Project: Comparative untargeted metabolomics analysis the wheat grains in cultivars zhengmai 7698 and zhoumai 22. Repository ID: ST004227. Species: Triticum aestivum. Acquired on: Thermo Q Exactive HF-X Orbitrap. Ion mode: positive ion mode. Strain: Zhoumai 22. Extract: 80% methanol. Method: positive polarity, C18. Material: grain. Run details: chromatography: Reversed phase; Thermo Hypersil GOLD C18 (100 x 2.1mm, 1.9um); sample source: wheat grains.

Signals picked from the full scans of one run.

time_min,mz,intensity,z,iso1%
9.38,177.1639,8.4e6,-,-
9.38,570.5045,7.5e6,2,101
9.38,107.0858,7.4e6,-,-
9.38,411.3621,6.5e6,-,-
9.38,547.4047,5.0e6,-,-
9.38,628.4975,4.7e6,-,-
9.38,1048.5856,4.6e6,-,-
9.38,610.5769,4.1e6,-,-
9.39,265.2435,2.3e7,-,-
9.39,318.2102,2.1e7,-,-
9.39,318.2195,1.7e7,-,-
9.39,621.2385,1.3e7,1,33
9.39,153.1274,8.7e6,-,-
9.39,439.8683,7.6e6,-,-
9.39,491.2767,6.0e6,-,-
9.39,689.2261,5.8e6,-,-
9.39,804.5074,4.2e6,-,-
9.40,184.0734,2.1e7,-,-
9.40,119.0858,1.9e7,-,-
9.40,432.2035,1.5e7,1,24
9.40,203.1797,9.9e6,-,-
9.40,139.1117,8.8e6,-,-
9.40,547.2346,8.2e6,-,-
9.40,336.2214,7.2e6,-,-
9.40,922.7282,6.2e6,-,-
9.40,473.2666,5.9e6,-,-
9.40,111.0807,5.9e6,-,-
9.40,302.5671,5.2e6,-,-
9.40,654.2969,5.1e6,-,-
9.40,321.2405,5.0e6,-,-
9.41,541.3346,1.5e7,-,-
9.41,350.2356,1.2e7,-,-
9.41,301.9187,1.1e7,-,-
9.41,401.2657,1.1e7,-,-
9.41,509.2873,6.2e6,-,-
9.41,550.3897,5.7e6,2,69
9.41,498.2825,4.7e6,-,-
9.41,802.5471,4.0e6,-,-
9.42,302.1437,1.7e7,-,-
9.42,547.5194,9.9e6,1,34
9.42,458.2351,8.4e6,-,-
9.42,576.5069,6.3e6,-,-
9.42,473.1977,4.7e6,-,-
9.43,302.2950,1.3e7,-,-
9.43,501.1962,7.2e6,-,-
9.43,756.5531,5.2e6,-,-
9.43,302.2891,1.9e7,-,-
9.43,302.1899,9.9e6,-,-
9.43,520.2645,5.5e6,-,-
9.43,251.2367,4.8e6,-,-
9.44,479.2148,1.9e7,1,23
9.44,302.2067,1.6e7,-,-
9.44,302.3459,1.2e7,-,-
9.44,476.3757,1.0e7,2,54
9.45,336.7469,2.7e7,2,40
9.45,497.2879,8.2e6,-,-
9.45,350.3031,4.9e6,-,-
9.45,633.4702,4.6e6,-,-
9.46,738.5044,2.2e7,-,-
9.46,465.3334,8.3e6,1,40
9.46,393.2293,8.0e6,-,-
9.46,1013.6011,6.5e6,1,65
9.46,718.4928,5.8e6,-,-
9.46,433.3444,4.4e6,-,-
9.47,351.2207,2.6e7,-,-
9.47,716.5223,1.9e7,-,-
9.47,507.2250,7.2e6,1,39
9.47,504.3064,4.6e6,-,-
9.47,596.4345,4.0e6,-,-
9.48,367.2841,2.4e7,1,22
9.48,317.2062,2.1e7,-,-
9.48,319.1945,1.9e7,1,25
9.48,513.8853,1.5e7,2,74
9.48,423.2588,1.4e7,1,31
9.48,499.1289,8.8e6,-,-
9.48,588.9068,8.4e6,2,52
9.48,366.2687,7.3e6,2,60
9.48,521.1408,5.2e6,-,-
9.48,369.2990,4.8e6,-,-
9.48,935.7288,4.4e6,-,-
9.48,685.3758,3.8e6,-,-
9.48,443.3511,3.7e6,-,-
9.49,671.4557,2.3e7,1,41
9.49,393.2414,2.0e7,1,27
9.49,461.2183,1.2e7,1,32
9.49,399.2485,1.2e7,-,-
9.49,587.9004,9.5e6,2,67
9.49,793.5027,9.4e6,1,54
9.49,615.4976,8.1e6,-,-
9.49,691.3889,6.9e6,1,52
9.49,621.4400,6.1e6,-,-
9.49,349.2831,6.1e6,-,-
9.49,376.8100,5.9e6,-,-
9.49,295.2244,5.4e6,-,-
9.49,543.4080,5.3e6,-,-
9.49,435.2240,5.0e6,-,-
9.49,469.0816,4.1e6,-,-
9.49,409.1614,4.0e6,-,-
9.49,363.2869,3.7e6,-,-
9.49,325.2116,3.7e6,-,-
9.50,279.2320,2.8e7,-,-
9.50,391.1833,2.3e7,1,25
9.50,459.1707,2.1e7,1,26
9.50,655.4910,1.5e7,-,-
9.50,575.5031,1.5e7,-,-
9.50,623.4026,1.0e7,1,35
9.50,717.5253,9.4e6,-,-
9.50,265.2526,6.9e6,-,-
9.50,1104.7583,6.0e6,1,89
9.50,731.5419,3.8e6,-,-
9.50,273.1798,3.7e6,-,-
9.51,474.3784,1.6e7,1,29
9.51,496.3602,1.4e7,1,33
9.51,349.2058,7.0e6,-,-
9.51,378.2458,6.7e6,-,-
9.51,685.4646,4.3e6,-,-
9.51,595.1461,3.9e6,-,-
9.52,378.3333,8.5e6,-,-
9.52,529.2062,6.8e6,-,-
9.52,643.5266,6.4e6,1,40
9.52,437.1930,5.6e6,-,-
9.52,352.2246,5.2e6,-,-
9.52,299.1892,3.9e6,-,-
9.53,377.2038,1.0e7,-,-
9.53,739.5072,9.8e6,-,-
9.53,656.4945,6.7e6,-,-
9.53,760.4863,6.5e6,1,46
9.53,469.3657,5.9e6,1,30
9.53,806.0597,5.2e6,1,44
9.53,331.2148,4.5e6,-,-
9.53,917.7194,4.4e6,1,62
9.53,687.4793,4.3e6,-,-
9.53,385.1650,4.1e6,-,-
9.53,364.2812,3.9e6,-,-
9.54,585.4125,1.8e7,1,35
9.54,781.5547,1.2e7,-,-
9.54,300.2898,1.0e7,-,-
9.54,885.7151,4.1e6,-,-
9.54,256.0789,4.0e6,-,-
9.54,778.5364,3.9e6,-,-
9.54,768.5503,3.9e6,-,-
9.55,480.3082,2.1e7,1,30
9.55,342.1158,6.7e6,-,-
9.55,412.2704,4.1e6,-,-
9.56,410.7618,1.3e7,2,43
9.56,524.2723,8.9e6,-,-
9.56,403.2825,7.4e6,-,-
9.56,427.3159,4.7e6,-,-
9.57,405.3340,1.2e7,1,28
9.57,181.0383,7.8e6,-,-
9.57,485.2636,6.2e6,-,-
9.57,483.3083,5.3e6,-,-
9.57,167.0228,5.3e6,-,-
9.57,339.2894,4.6e6,-,-
9.57,587.5483,4.4e6,-,-
9.57,350.2664,4.4e6,-,-
9.57,437.3242,3.7e6,-,-
9.58,597.4123,7.4e6,1,47
9.58,444.7854,6.9e6,2,58
9.58,349.2723,5.3e6,-,-
9.58,866.5227,4.3e6,-,-
9.58,865.5282,4.1e6,-,-
9.58,280.6549,3.8e6,-,-
9.59,529.2511,1.3e7,1,22
9.59,612.3245,7.7e6,1,29
9.59,745.4782,6.8e6,-,-
9.59,419.3130,6.0e6,-,-
9.59,818.5283,4.1e6,-,-
9.59,654.2965,2.5e7,1,30
9.59,534.2958,1.7e7,1,31
9.59,507.2694,1.5e7,1,25
9.59,1299.8847,1.1e7,1,64
9.59,283.6603,1.1e7,2,30
9.59,659.4341,7.3e6,2,46
9.59,716.2668,7.3e6,-,-
9.59,421.3285,7.3e6,-,-
9.59,766.5360,4.2e6,-,-
9.60,104.1073,2.6e7,1,12
9.60,276.6522,1.8e7,2,32
9.60,722.2841,1.5e7,1,47
9.60,437.2044,7.7e6,-,-
9.60,658.4281,6.7e6,-,-
9.60,762.9791,5.7e6,2,69
9.60,1458.9336,5.3e6,1,92
9.60,909.1024,4.5e6,2,102
9.60,564.3149,4.5e6,-,-
9.60,507.3243,4.4e6,-,-
9.60,799.9811,4.2e6,2,102
9.60,576.2803,3.7e6,-,-
9.61,1081.6415,1.7e7,1,53
9.61,602.2738,1.6e7,1,28
9.61,365.2664,1.1e7,-,-
9.61,765.9876,1.1e7,2,74
9.61,557.5015,7.0e6,-,-
9.61,661.4357,6.8e6,2,81
9.61,518.8223,6.3e6,-,-
9.61,1149.6280,5.1e6,1,71
9.62,401.2661,2.4e7,1,23
9.62,402.2977,2.1e7,1,30
9.62,526.3042,1.8e7,2,61
9.62,478.3294,1.6e7,1,32
9.62,737.9525,3.8e6,-,-
9.63,104.1074,2.3e7,1,14
9.63,388.2909,1.0e7,-,-
9.63,518.2842,9.3e6,-,-
9.63,221.6338,9.2e6,-,-
9.63,387.2860,7.9e6,-,-
9.63,380.3156,6.0e6,-,-
9.64,522.9030,1.9e7,2,72
9.64,257.2537,1.3e7,-,-
9.64,275.2375,1.0e7,-,-
9.64,358.2262,8.1e6,-,-
9.64,518.2624,7.0e6,-,-
9.64,356.2645,6.1e6,-,-
9.64,1255.9160,5.8e6,1,77
9.64,255.1727,4.9e6,-,-
9.64,257.3604,4.7e6,-,-
9.64,583.3000,3.7e6,-,-
9.65,595.4719,2.8e7,1,36
9.65,346.2330,2.0e7,1,23
9.65,402.8650,1.6e7,2,57
9.65,530.4932,1.3e7,2,59
9.65,294.2197,7.8e6,-,-
9.65,288.2895,7.4e6,-,-
9.65,326.2364,6.3e6,-,-
9.65,858.2583,6.3e6,-,-
9.65,254.2481,6.1e6,-,-
9.65,319.2720,4.9e6,-,-
9.65,297.2902,3.9e6,-,-
9.66,496.3052,1.0e7,-,-
9.66,256.0084,9.8e6,-,-
9.66,790.2707,8.2e6,1,35
9.66,203.0528,4.5e6,-,-
9.66,601.2626,4.4e6,-,-
9.66,262.2716,4.3e6,-,-
9.66,539.3972,4.2e6,-,-
9.67,408.2031,8.7e6,-,-
9.67,277.9571,5.0e6,-,-
9.67,256.5221,4.1e6,-,-
9.67,440.3754,5.6e6,-,-
9.67,495.3080,5.6e6,-,-
9.67,300.9624,5.4e6,-,-
9.68,256.2931,1.7e7,-,-
9.68,608.5222,1.4e7,1,56
9.68,432.7853,1.1e7,2,40
9.68,256.3025,1.1e7,-,-
9.68,376.3183,9.1e6,1,29
9.68,278.3349,7.9e6,-,-
9.68,340.3576,5.5e6,-,-
9.68,278.4870,4.1e6,-,-
9.69,427.3031,1.5e7,1,27
9.69,278.2168,1.2e7,-,-
9.69,278.2789,1.1e7,-,-
9.69,301.0753,5.4e6,-,-
9.70,323.1957,2.5e7,1,26
9.70,279.2315,1.8e7,-,-
9.70,301.2141,1.0e7,1,28
9.70,774.5640,9.0e6,1,64
9.70,589.4283,4.9e6,-,-
9.70,302.1446,3.8e6,-,-
9.71,599.5033,1.3e7,-,-
9.71,797.5492,3.8e6,-,-
9.72,457.3497,1.1e7,1,27
9.72,393.2973,9.9e6,1,24
9.72,294.9386,4.5e6,-,-
9.72,227.1156,4.3e6,-,-
9.73,299.1957,2.6e7,-,-
9.73,325.2049,1.2e7,1,21
9.73,163.0131,1.0e7,-,-
9.73,197.0786,6.2e6,-,-
9.73,183.0629,5.7e6,-,-
9.73,362.3390,5.5e6,1,35
9.73,215.1255,4.5e6,-,-
9.74,107.0644,1.2e7,-,-
9.74,367.1830,7.5e6,-,-
9.74,1031.5884,5.7e6,-,-
9.75,490.2869,2.1e7,2,52
9.75,796.5465,7.8e6,-,-
9.75,220.9348,7.5e6,-,-
9.75,435.1705,7.2e6,1,26
9.75,256.2506,7.0e6,-,-
9.75,592.4990,6.8e6,1,31
9.75,306.2790,5.7e6,-,-
9.75,135.0327,5.5e6,-,-
9.75,463.3184,4.8e6,-,-
9.75,111.0208,4.6e6,-,-
9.76,326.3053,2.4e7,1,21
9.76,874.5532,1.5e7,-,-
9.76,158.9641,1.2e7,-,-
9.76,413.3237,9.9e6,1,31
9.76,430.9137,9.0e6,-,-
9.76,643.5269,8.4e6,1,50
9.76,851.5501,8.4e6,1,45
9.76,369.2974,8.1e6,-,-
9.76,958.6461,7.7e6,1,56
9.76,501.3759,7.6e6,-,-
9.76,181.0384,7.2e6,-,-
9.76,545.4023,6.9e6,1,28
9.76,107.1759,6.8e6,-,-
9.76,917.7203,5.9e6,1,70
9.76,933.7152,5.6e6,1,59
9.76,411.7692,5.5e6,-,-
9.76,647.5580,5.5e6,1,42
9.76,397.2924,5.4e6,-,-
9.76,485.3603,5.3e6,1,38
9.76,311.2192,5.3e6,-,-
9.76,107.1782,5.2e6,-,-
9.76,745.4774,5.1e6,-,-
9.76,267.1565,5.0e6,-,-
9.76,587.5481,5.0e6,-,-
9.76,809.5797,4.8e6,-,-
9.76,424.8968,4.5e6,-,-
9.76,133.0026,4.0e6,-,-
9.76,766.5360,4.0e6,1,43
9.76,1025.5716,3.8e6,1,45
9.77,868.5317,8.7e6,1,41
9.77,141.0310,8.4e6,-,-
9.77,413.2660,6.9e6,-,-
9.77,479.3132,6.8e6,1,35
9.77,560.5206,6.6e6,-,-
9.77,256.0792,4.4e6,-,-
9.77,569.3811,3.9e6,-,-
9.77,347.1956,3.7e6,-,-
9.78,288.9218,1.4e7,-,-
9.78,259.2454,8.7e6,-,-
9.78,300.1990,4.3e6,-,-
9.78,325.2713,3.7e6,-,-
9.79,617.2673,1.7e7,-,-
9.79,351.2296,1.7e7,-,-
9.79,469.3652,1.2e7,1,38
9.79,373.2112,1.0e7,-,-
9.79,445.2714,6.5e6,1,30
9.79,685.2549,4.7e6,-,-
9.80,595.2852,2.3e7,-,-
9.80,304.2032,1.5e7,-,-
9.80,399.2593,1.0e7,-,-
9.80,437.2185,9.3e6,-,-
9.80,327.2205,7.7e6,-,-
9.80,505.2061,6.3e6,-,-
9.80,348.3107,5.7e6,-,-
9.80,483.2243,5.5e6,-,-
9.80,375.2483,5.3e6,-,-
9.80,359.2468,5.3e6,-,-
9.80,538.5381,4.7e6,-,-
9.81,325.7553,2.3e7,2,39
9.81,696.5084,1.7e7,1,43
9.81,683.5428,1.5e7,1,51
9.81,350.2564,1.5e7,2,39
9.81,416.3132,1.2e7,-,-
9.81,239.2370,1.1e7,-,-
9.81,373.2520,7.8e6,-,-
9.81,271.2631,7.4e6,-,-
9.81,600.5066,6.1e6,-,-
9.81,489.2412,5.3e6,-,-
9.82,304.2224,2.8e7,-,-
9.82,305.2475,2.0e7,-,-
9.82,490.8934,1.9e7,2,48
9.82,631.5266,1.1e7,2,48
9.82,304.3278,1.0e7,-,-
9.82,744.5532,9.6e6,-,-
9.82,302.8506,5.8e6,-,-
9.83,607.5286,1.9e7,2,87
9.83,304.1579,1.4e7,-,-
9.83,399.3256,1.3e7,-,-
9.83,546.3432,1.1e7,-,-
9.83,304.1995,1.1e7,-,-
9.83,304.1752,1.0e7,-,-
9.83,394.3314,8.2e6,-,-
9.83,504.3447,7.2e6,-,-
9.84,282.5771,1.8e7,-,-
9.84,304.5943,1.3e7,-,-
9.84,1044.7070,1.1e7,-,-
9.84,612.3251,8.1e6,-,-
9.84,1017.6872,6.6e6,-,-
9.84,191.1795,2.9e7,-,-
9.84,104.1073,1.5e7,-,-
9.84,137.1325,8.8e6,-,-
9.84,150.1359,7.7e6,-,-
9.84,281.8147,4.3e6,-,-
9.85,264.2689,2.9e7,-,-
9.85,281.9856,2.5e7,-,-
9.85,723.1595,2.3e7,2,105
9.85,575.0369,2.2e7,2,67
9.85,607.0266,2.1e7,-,-
9.85,139.1117,2.0e7,-,-
9.85,303.9325,1.8e7,-,-
9.85,205.1952,1.7e7,-,-
9.85,1303.9174,1.5e7,1,74
9.85,300.9649,1.1e7,-,-
9.85,304.1515,8.3e6,-,-
9.85,421.3071,5.7e6,-,-
9.85,122.1048,4.0e6,-,-
9.85,221.6390,2.7e7,-,-
9.85,109.1015,2.6e7,-,-
9.85,1043.7027,2.0e7,-,-
9.85,123.1170,1.7e7,-,-
9.85,181.1588,1.5e7,-,-
9.85,105.0702,7.7e6,-,-
9.85,795.6144,7.1e6,-,-
9.85,304.1438,6.2e6,-,-
